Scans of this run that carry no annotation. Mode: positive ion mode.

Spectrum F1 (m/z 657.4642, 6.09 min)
strong (>30%): 137.131 199.062 202.015 208.140 355.189 356.052 539.273 568.257 628.417 654.291 654.484 655.277 655.376 655.430

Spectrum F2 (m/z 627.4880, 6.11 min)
strong (>30%): 172.993 203.052 212.200 226.064 275.206 301.169 313.266 347.281 387.251 587.409 613.406 624.370 625.374 625.472

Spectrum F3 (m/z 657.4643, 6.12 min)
strong (>30%): 301.148 337.197 347.207 379.190 379.248 413.213 445.319 618.454 637.426 641.534 654.271 654.408 655.274 655.431

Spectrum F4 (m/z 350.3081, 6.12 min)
strong (>30%): 350.303
medium (5-30%): 109.097 180.149 256.071 257.116 293.161 293.707 317.207 319.181 326.235 328.248 331.708 335.135 339.321

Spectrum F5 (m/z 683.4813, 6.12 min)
strong (>30%): 288.258 313.275 353.280 354.405 378.156 461.332 537.416 577.405 613.402 614.407 616.836 618.482 662.122 681.493

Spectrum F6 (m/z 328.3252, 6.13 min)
strong (>30%): 267.267 311.297 313.298 326.274
medium (5-30%): 123.110 222.956 247.011 259.160 260.167 288.058 289.201 294.273 315.745 321.716

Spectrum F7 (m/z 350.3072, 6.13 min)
strong (>30%): 99.063 185.166 189.160 234.886 261.218 270.280 302.729 318.293 329.728 331.305 334.283 341.225 343.689 348.257

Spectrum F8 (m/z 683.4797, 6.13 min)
strong (>30%): 683.470
medium (5-30%): 131.086 217.169 285.236 389.279 501.321 535.264 577.405 593.425 613.414 614.419 615.425 681.402 681.444

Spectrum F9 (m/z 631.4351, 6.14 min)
strong (>30%): 631.429
medium (5-30%): 165.165 238.174 273.189 322.303 326.231 376.245 383.208 411.096 505.322 540.396 562.460 628.473 629.437

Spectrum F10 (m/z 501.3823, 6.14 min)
strong (>30%): 148.079 226.954 243.111 261.134 280.131 306.247 385.354 387.275 388.988 399.281 413.339 423.181 498.335 499.366

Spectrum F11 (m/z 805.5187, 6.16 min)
strong (>30%): 133.030 145.104 147.112 237.124 314.106 333.204 393.176 495.289 522.592 528.173 605.480 705.386 802.473 803.500

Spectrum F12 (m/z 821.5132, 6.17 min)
strong (>30%): 821.502
medium (5-30%): 125.059 156.040 191.070 239.234 313.265 347.179 443.175 497.310 498.310 615.433 659.375 680.438 819.495

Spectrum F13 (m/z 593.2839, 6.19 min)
strong (>30%): 411.361 412.361 505.223 533.253 534.255
medium (5-30%): 289.215 445.198 447.218 461.234 462.232 576.455 576.490 590.419 591.424

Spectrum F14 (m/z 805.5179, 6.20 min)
strong (>30%): 171.126 283.198 289.184 495.294 551.282 552.281 713.393 801.475 802.001 802.475 802.567 803.388 803.489 803.584

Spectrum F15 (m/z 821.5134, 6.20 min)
strong (>30%): 821.502
medium (5-30%): 239.065 347.190 348.200 361.265 475.313 497.310 498.304 639.417 691.405 736.455 800.210 819.486 819.545

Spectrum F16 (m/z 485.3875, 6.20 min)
strong (>30%): 485.381
medium (5-30%): 208.204 414.378 415.380 434.400 446.405 464.412 465.415 483.343
weak (<5%): 121.101 192.178 467.421 482.797 483.312

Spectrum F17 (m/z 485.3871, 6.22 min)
strong (>30%): 208.205 464.410 465.410 485.380
medium (5-30%): 191.176 196.206 209.208 226.214 227.219 283.168 433.389 446.403 447.402 466.416

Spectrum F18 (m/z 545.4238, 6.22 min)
strong (>30%): 545.416
weak (<5%): 219.169 221.094 290.241 320.220 415.364 475.291 492.267 515.453 518.476 529.484 542.832 543.153 543.371

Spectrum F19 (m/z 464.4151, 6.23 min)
strong (>30%): 130.949 147.119 167.043 196.204 208.205 226.216 242.278 278.203 361.689 390.899 424.976 433.379 446.386 462.320

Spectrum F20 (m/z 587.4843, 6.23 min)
strong (>30%): 99.081 135.119 136.929 141.072 149.093 163.079 242.267 335.217 411.360 423.738 509.689 584.387 584.433 585.418

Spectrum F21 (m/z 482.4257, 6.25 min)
strong (>30%): 208.205 464.409 465.412
medium (5-30%): 191.172 196.202 209.206 226.213 402.375 414.374 433.935 446.397 447.404 466.410 479.386

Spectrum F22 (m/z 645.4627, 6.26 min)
strong (>30%): 645.453
medium (5-30%): 122.103 283.165 285.237 286.242 303.191 347.129 479.376 480.378 529.460 539.389 643.439 643.585
weak (<5%): 156.015

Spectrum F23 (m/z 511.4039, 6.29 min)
strong (>30%): 508.542 509.354 509.543 509.582
medium (5-30%): 134.095 205.102 256.259 268.180 367.263 442.873 469.370 478.428 508.370 509.451

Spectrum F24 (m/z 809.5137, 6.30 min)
strong (>30%): 807.514 809.506
medium (5-30%): 226.953 335.189 341.166 364.222 467.238 553.262 554.257 649.448 675.427 805.503 806.354 806.503

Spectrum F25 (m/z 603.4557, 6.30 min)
strong (>30%): 601.488
medium (5-30%): 95.098 197.160 229.075 239.133 300.286 306.233 373.182 428.335 565.325 570.485 588.496 600.461 601.403

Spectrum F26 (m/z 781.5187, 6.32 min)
strong (>30%): 469.277 779.491
medium (5-30%): 229.145 257.148 313.277 335.221 469.358 543.265 551.288 552.276 553.300 585.445 621.480 778.565

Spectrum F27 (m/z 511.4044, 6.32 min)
strong (>30%): 508.542 509.338 509.553
medium (5-30%): 153.172 158.960 163.143 189.076 198.080 202.061 237.161 256.087 437.237 495.359 496.494

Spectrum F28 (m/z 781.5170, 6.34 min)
strong (>30%): 469.278 779.487
medium (5-30%): 155.107 159.128 206.087 243.080 285.239 313.221 335.220 370.294 519.301 553.302 575.196 597.403

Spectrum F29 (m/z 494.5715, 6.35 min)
strong (>30%): 494.565
medium (5-30%): 158.964 159.073 211.245 226.949 270.306 281.132 311.192 414.323 463.781 465.742 491.362 491.720 492.365

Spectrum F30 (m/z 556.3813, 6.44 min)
strong (>30%): 105.074 120.092 128.073 181.056 341.209 448.311 537.224 537.487 538.373 553.258 553.308 553.360 554.367 554.431

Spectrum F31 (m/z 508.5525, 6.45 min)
strong (>30%): 508.546
medium (5-30%): 110.108 135.111 151.073 177.098 211.149 220.092 256.264 360.173 408.381 435.217 488.755 506.354 506.563

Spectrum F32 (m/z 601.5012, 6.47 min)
strong (>30%): 601.493
weak (<5%): 601.417

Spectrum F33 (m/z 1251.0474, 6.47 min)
strong (>30%): 1251.031
medium (5-30%): 242.110 378.900 409.254 557.234 567.254 643.440 671.482 709.399 997.399 1026.417 1047.896 1150.977 1248.549

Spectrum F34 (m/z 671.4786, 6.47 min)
strong (>30%): 671.469
medium (5-30%): 229.193 261.125 401.296 601.486 602.490 653.510 668.429 669.443
weak (<5%): 506.773 542.348 589.478 652.614 667.794

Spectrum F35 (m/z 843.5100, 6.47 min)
strong (>30%): 807.520 808.526 843.498
medium (5-30%): 173.137 281.109 333.200 367.134 379.326 497.304 498.312 805.511 809.525 839.516 841.483

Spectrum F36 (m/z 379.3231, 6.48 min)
strong (>30%): 379.318
medium (5-30%): 107.088 121.102 155.104 217.199 229.130 260.196 301.208 313.205 361.345 362.178 370.804 376.679 377.304

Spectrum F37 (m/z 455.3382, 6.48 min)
strong (>30%): 379.316 455.334
medium (5-30%): 173.009 195.119 197.244 306.230 332.219 371.237 401.472 409.234 417.318 422.801 432.228 453.349

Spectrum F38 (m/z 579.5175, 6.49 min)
strong (>30%): 292.265 309.288 515.458 547.480 548.490
medium (5-30%): 123.119 189.163 237.165 293.266 310.289 311.292 516.454 549.485 577.444

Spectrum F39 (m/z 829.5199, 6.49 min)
strong (>30%): 201.034 301.088 519.291 521.312 551.280 591.308 592.313 647.375 701.415 702.433 703.422 743.430 811.497 827.576

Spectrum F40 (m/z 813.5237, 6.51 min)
strong (>30%): 519.290 535.285
medium (5-30%): 149.127 241.073 301.206 335.255 359.253 360.271 454.200 520.294 536.292 537.289 539.301 811.573

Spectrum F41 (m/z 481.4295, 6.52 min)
strong (>30%): 351.213 463.379 472.752 479.378

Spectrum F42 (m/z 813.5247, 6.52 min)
strong (>30%): 335.254 519.290 535.287 536.285
medium (5-30%): 281.209 301.221 313.267 381.306 520.294 529.368 651.485 800.548 811.488 811.547

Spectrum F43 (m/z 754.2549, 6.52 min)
strong (>30%): 633.153
medium (5-30%): 105.070 122.098 177.130 291.195 401.305 561.658 634.154 635.160 732.463 736.497 751.485 751.586 754.247

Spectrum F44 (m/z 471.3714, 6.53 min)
strong (>30%): 141.056 217.962 237.115 261.083 276.777 278.708 337.197 368.714 399.294 401.299 412.764 417.403 438.837 469.456

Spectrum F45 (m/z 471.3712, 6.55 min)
strong (>30%): 471.364
medium (5-30%): 220.012 254.173 284.123 309.107 344.236 380.040 391.754 395.165 412.239 412.352 468.410 468.538 469.538

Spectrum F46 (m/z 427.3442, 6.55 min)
strong (>30%): 427.339
medium (5-30%): 109.099 249.200 315.172 388.734 393.336 412.251
weak (<5%): 172.993 177.128 189.166 220.979 284.076 388.776 390.691

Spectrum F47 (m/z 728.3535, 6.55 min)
strong (>30%): 634.316 651.316 710.332 711.339 728.343
medium (5-30%): 465.228 476.242 501.225 503.243 595.318 597.340 635.319 636.321 652.323

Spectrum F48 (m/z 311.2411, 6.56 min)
strong (>30%): 311.237
medium (5-30%): 137.096 148.996 179.035 212.917 216.124 270.279 270.319 272.296 280.159 288.204 293.288 300.924 309.126

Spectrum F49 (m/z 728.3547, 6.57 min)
strong (>30%): 634.315 710.333 711.333 728.345
medium (5-30%): 501.223 502.238 503.234 591.267 595.309 623.318 624.327 635.315 651.321 712.339

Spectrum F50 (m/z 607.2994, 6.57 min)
strong (>30%): 607.292
medium (5-30%): 193.156 212.198 281.152 460.227 461.229 505.227 533.254 534.258 535.269 536.268 588.456 590.510 605.436

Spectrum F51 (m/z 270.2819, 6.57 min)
strong (>30%): 95.087 155.057 185.825 200.982 212.143 223.218 231.083 236.182 253.238

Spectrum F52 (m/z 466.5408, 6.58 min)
strong (>30%): 466.534
medium (5-30%): 120.097 134.097 158.965 209.118 229.118 296.113 299.135 312.704 337.925 377.151 400.253 405.198 464.371

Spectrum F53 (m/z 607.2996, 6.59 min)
strong (>30%): 123.079 203.027 313.274 506.238 533.248 535.270 536.273 550.256 570.496 586.516 603.386 603.440 604.363 604.455

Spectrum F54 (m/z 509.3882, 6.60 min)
strong (>30%): 131.081 161.132 223.168
medium (5-30%): 97.069 121.104 123.077 187.150 205.156 207.173 256.258 294.683 311.132 506.408 507.417

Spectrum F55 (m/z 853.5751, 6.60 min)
strong (>30%): 853.567
medium (5-30%): 203.064 215.028 226.953 226.998 310.907 313.272 379.236 402.841 425.230 497.306 849.508 850.497 851.555

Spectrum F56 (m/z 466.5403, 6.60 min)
strong (>30%): 466.534
medium (5-30%): 148.127 225.113 242.286 282.187 301.190 302.192 367.358 419.255
weak (<5%): 211.181 247.086 311.195 397.180 433.843

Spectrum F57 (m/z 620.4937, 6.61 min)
strong (>30%): 620.485
medium (5-30%): 602.474 617.445 618.343 618.463 618.500
weak (<5%): 209.154 212.204 256.172 313.288 456.816 463.296 585.476 600.502

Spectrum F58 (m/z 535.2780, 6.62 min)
strong (>30%): 533.379
medium (5-30%): 277.215 433.198 434.248 435.252 436.256 447.217 448.218 493.328 506.227 507.272 508.276 533.255
weak (<5%): 462.240

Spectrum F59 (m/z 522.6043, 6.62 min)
strong (>30%): 109.099 133.039 142.057 159.085 202.109 268.300 269.178 270.314 271.319 275.201 276.209 293.209 439.654 520.588

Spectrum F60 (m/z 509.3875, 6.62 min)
strong (>30%): 107.087 109.101 163.148 187.143 205.158 253.171 254.249 255.196 313.171 313.281 340.699 357.161 467.343 507.412

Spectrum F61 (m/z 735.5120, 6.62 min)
strong (>30%): 152.935 200.130 229.063 283.147 362.920 368.293 400.224 449.182 459.337 630.430 648.167 699.978 732.434 733.496

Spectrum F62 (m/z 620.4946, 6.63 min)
strong (>30%): 458.361 600.486 602.358 602.471 603.341 603.471 617.446 618.353 618.452
medium (5-30%): 193.175 212.204 273.199 301.176 340.663

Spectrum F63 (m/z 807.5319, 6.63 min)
strong (>30%): 804.490 805.501
medium (5-30%): 226.948 311.248 313.272 330.910 331.186 333.215 343.136 497.312 522.596 548.286 616.026 803.484

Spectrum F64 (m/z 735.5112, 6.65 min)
strong (>30%): 229.146 285.242 439.341 647.172 648.173
medium (5-30%): 129.050 279.184 331.233 440.339 559.429 600.861 650.183 732.452 732.570

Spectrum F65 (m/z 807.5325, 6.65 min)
strong (>30%): 805.503
medium (5-30%): 241.161 242.020 243.079 275.276 314.274 329.139 329.170 497.306 560.272 581.324 803.496 804.490 805.432

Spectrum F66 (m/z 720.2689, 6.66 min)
strong (>30%): 285.240 561.453 633.152 634.154
medium (5-30%): 147.123 259.206 420.238 430.905 493.287 559.426 562.458 705.491 718.525 720.263

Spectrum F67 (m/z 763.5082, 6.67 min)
strong (>30%): 285.240 469.278 470.274 535.286 647.172
medium (5-30%): 158.964 286.250 313.279 504.291 561.448 732.588 759.465 760.536 761.493

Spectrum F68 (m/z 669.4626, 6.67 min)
strong (>30%): 669.454
medium (5-30%): 120.090 242.165 313.186 328.028 349.146 360.691 408.220 413.253 438.262 507.742 665.507 666.436 667.428

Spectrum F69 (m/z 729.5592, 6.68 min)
strong (>30%): 647.170 727.455
medium (5-30%): 399.238 419.244 474.240 563.465 648.169 660.511 685.416 699.457 710.328 725.435 726.420 727.510

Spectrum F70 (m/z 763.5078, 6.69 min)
strong (>30%): 763.497
medium (5-30%): 469.276
weak (<5%): 211.201 285.242 286.249 470.280 535.287 536.294 579.458 601.441 647.169 760.476 760.513 761.484

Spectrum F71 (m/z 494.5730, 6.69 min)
strong (>30%): 180.112 183.035 189.155 200.046 224.200 226.957 262.255 361.848 380.758 444.408 446.239 475.311 491.357 492.546

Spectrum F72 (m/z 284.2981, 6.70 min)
strong (>30%): 111.117 137.096 144.148 172.164 180.144 185.128 249.184 251.155 254.132 259.198 281.780

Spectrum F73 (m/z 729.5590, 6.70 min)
strong (>30%): 647.171 648.181 727.437
medium (5-30%): 121.096 211.216 221.088 279.185 563.449 660.516 662.500 670.482 709.935 714.521 726.443

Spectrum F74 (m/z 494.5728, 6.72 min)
strong (>30%): 494.566
weak (<5%): 96.058 135.120 149.139 165.162 242.283 308.299 387.785 400.352 410.011 432.174 433.400 443.427 478.425

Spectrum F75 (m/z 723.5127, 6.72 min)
strong (>30%): 259.204 285.241 561.451 562.453
medium (5-30%): 147.115 211.201 241.196 260.207 333.242 559.434 563.454 633.148 634.156 721.479

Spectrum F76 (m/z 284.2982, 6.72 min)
strong (>30%): 284.296
medium (5-30%): 109.105 121.102 137.057 144.136 164.856 177.170 177.220 200.049 212.224 215.054 215.221 227.208 233.218

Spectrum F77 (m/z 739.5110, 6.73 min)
strong (>30%): 285.240 286.245 519.404 559.433
medium (5-30%): 229.146 275.200 291.200 349.237 439.335 479.369 560.436 721.487 735.465 736.467

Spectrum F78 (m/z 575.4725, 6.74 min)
strong (>30%): 100.904 165.119 215.107 279.192 280.194 285.242 349.235 381.224 390.234 425.703 559.434 560.470 572.426 573.413

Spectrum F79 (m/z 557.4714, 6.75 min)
strong (>30%): 557.464
medium (5-30%): 259.201 333.243
weak (<5%): 146.121 147.124 241.194 257.196 308.190 389.213 518.461 554.408 555.388 555.404 555.437

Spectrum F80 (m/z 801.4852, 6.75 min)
strong (>30%): 397.327 398.329 497.308
medium (5-30%): 171.061 273.183 313.275 331.184 400.332 437.171 549.266 551.282 722.510 799.551 801.479

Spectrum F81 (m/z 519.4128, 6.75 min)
strong (>30%): 95.087 153.088 189.160 270.312 272.982 334.217 348.718 358.219 423.341 438.116 467.233 516.412 517.419 519.406

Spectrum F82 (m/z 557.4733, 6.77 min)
strong (>30%): 285.244 333.239 554.411 555.419
medium (5-30%): 95.087 145.098 177.104 177.128 185.138 241.194 251.054 381.235 424.340 456.825

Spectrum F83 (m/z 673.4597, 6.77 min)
strong (>30%): 136.064 176.072 229.068 230.077 233.197 301.171 335.129 397.343 527.397 590.428 604.502 614.445 670.458 671.483

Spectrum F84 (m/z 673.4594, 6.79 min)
strong (>30%): 229.067 335.133 391.218 489.723 567.384 584.345 588.393 613.427 614.440 630.425 660.354 670.950 671.352 671.475

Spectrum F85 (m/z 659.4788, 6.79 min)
strong (>30%): 659.470
medium (5-30%): 535.266
weak (<5%): 140.046 336.181 402.254 411.290 513.412 553.405 573.274 656.486 657.303 657.399 657.452 657.493

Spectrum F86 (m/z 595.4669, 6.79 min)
strong (>30%): 595.463
medium (5-30%): 143.075 147.105 149.133 191.145 279.196 309.141 316.300 339.197 341.212 560.475 575.456 592.417 593.413

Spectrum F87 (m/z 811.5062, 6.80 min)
strong (>30%): 807.520 808.525 809.534 811.499
medium (5-30%): 137.127 225.182 279.190 304.171 313.270 318.179 372.127 489.326 497.310 519.293

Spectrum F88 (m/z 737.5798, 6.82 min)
strong (>30%): 285.242 560.456 634.313 647.165 651.316 673.469 719.476 724.349 734.557 735.488
medium (5-30%): 273.189 519.384 559.434 734.483

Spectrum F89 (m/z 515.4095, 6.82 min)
strong (>30%): 515.402
medium (5-30%): 189.051 224.117 226.950 313.320 389.212 439.345 443.339 445.336 454.441 495.401 498.349 512.317 512.371

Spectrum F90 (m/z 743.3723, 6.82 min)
strong (>30%): 501.226 634.317 724.349 725.352
medium (5-30%): 285.245 421.238 548.240 583.325 635.315 651.313 652.323 726.360 739.574 740.515

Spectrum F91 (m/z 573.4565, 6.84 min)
strong (>30%): 573.448
medium (5-30%): 571.393
weak (<5%): 157.143 279.203 280.205 293.213 315.192 368.726 384.300 402.234 558.449 558.484 570.424 571.336

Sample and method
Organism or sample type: Cyanobacteria
MS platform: maXis
Preparation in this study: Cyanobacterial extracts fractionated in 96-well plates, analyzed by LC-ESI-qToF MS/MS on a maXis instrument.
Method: LC-ESI-qToF MS/MS, maXis
Study: Cyanobacteria
